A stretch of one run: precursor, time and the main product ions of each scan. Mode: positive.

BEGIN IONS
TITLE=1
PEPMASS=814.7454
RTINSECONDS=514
652.6582 100
634.6478 48
284.2943 4
796.6940 4
184.0725 4
616.6387 3
368.3890 3
END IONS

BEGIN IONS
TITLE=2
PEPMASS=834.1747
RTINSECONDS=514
834.1782 100
654.6664 34
634.6426 30
636.6354 26
652.6631 23
816.7424 21
636.5973 19
816.7094 16
184.0693 15
799.6843 15
823.7024 13
398.3637 12
648.5864 10
313.2770 10
634.6765 9
397.3640 9
397.3800 7
636.6880 6
637.5940 5
636.6208 4
426.3900 4
355.0787 4
824.6506 3
821.6823 3
314.2843 3
830.6499 1
185.0720 1
652.6888 1
END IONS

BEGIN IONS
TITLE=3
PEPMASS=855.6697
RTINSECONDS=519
844.6767 100
855.6691 90
714.6441 30
184.0724 14
807.5859 11
845.6808 4
683.5868 4
END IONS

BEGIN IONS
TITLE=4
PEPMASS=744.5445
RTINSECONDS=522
603.5335 100
573.4880 69
339.2899 66
308.2954 65
629.5506 28
184.0721 13
727.5236 8
625.5053 6
473.3633 5
471.3479 5
397.3277 5
727.5807 4
726.5578 4
423.3399 3
309.2971 3
726.6010 2
447.3495 2
310.3094 2
726.5326 2
END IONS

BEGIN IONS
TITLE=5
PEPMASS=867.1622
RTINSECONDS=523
807.5860 100
683.5956 74
867.1653 24
661.6135 22
808.5961 20
684.5992 12
146.9810 9
END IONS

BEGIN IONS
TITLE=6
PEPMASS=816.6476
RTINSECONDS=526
675.6276 100
184.0729 37
185.0760 4
814.0726 2
END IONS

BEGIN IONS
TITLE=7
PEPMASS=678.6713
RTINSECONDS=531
660.6630 100
264.2686 24
642.6684 9
661.4540 6
661.6022 6
59.0623 6
563.5576 5
252.2738 4
676.5259 3
643.6102 3
282.2686 3
END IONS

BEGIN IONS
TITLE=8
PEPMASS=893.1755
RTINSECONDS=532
833.6010 100
709.6077 75
834.6048 19
893.1697 18
687.6233 16
710.6209 7
146.9807 6
870.6966 5
710.5997 4
END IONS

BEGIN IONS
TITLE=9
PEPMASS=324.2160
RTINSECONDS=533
324.2150 100
149.0225 87
279.1576 74
205.0883 26
307.1810 20
307.2518 8
279.0915 6
END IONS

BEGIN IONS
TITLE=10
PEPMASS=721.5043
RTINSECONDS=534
721.5078 100
606.5573 12
550.4954 9
549.4876 5
59.0638 3
606.5823 3
602.5238 2
310.3081 2
424.3555 2
283.2872 1
184.0728 1
342.2981 1
704.5480 1
580.5295 1
426.3670 1
423.3501 1
421.3276 1
704.5911 1
314.2731 1
422.3242 1
421.3531 1
419.3130 1
408.3025 1
284.2780 1
END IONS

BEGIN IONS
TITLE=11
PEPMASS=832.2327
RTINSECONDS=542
690.6483 100
691.6519 21
832.2372 15
689.6448 7
184.0737 3
355.0682 2
END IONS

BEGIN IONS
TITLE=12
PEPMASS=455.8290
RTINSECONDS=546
321.2104 100
455.8298 43
407.3210 15
163.0157 3
END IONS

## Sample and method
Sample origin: Mus musculus
Study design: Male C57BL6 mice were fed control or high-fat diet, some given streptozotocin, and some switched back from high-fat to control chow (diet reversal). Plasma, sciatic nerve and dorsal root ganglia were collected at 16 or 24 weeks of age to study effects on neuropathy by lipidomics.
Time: 16 weeks of age
Material: sciatic nerve
Treatment: high-fat diet plus streptozotocin
Strain: C57BL/6
Data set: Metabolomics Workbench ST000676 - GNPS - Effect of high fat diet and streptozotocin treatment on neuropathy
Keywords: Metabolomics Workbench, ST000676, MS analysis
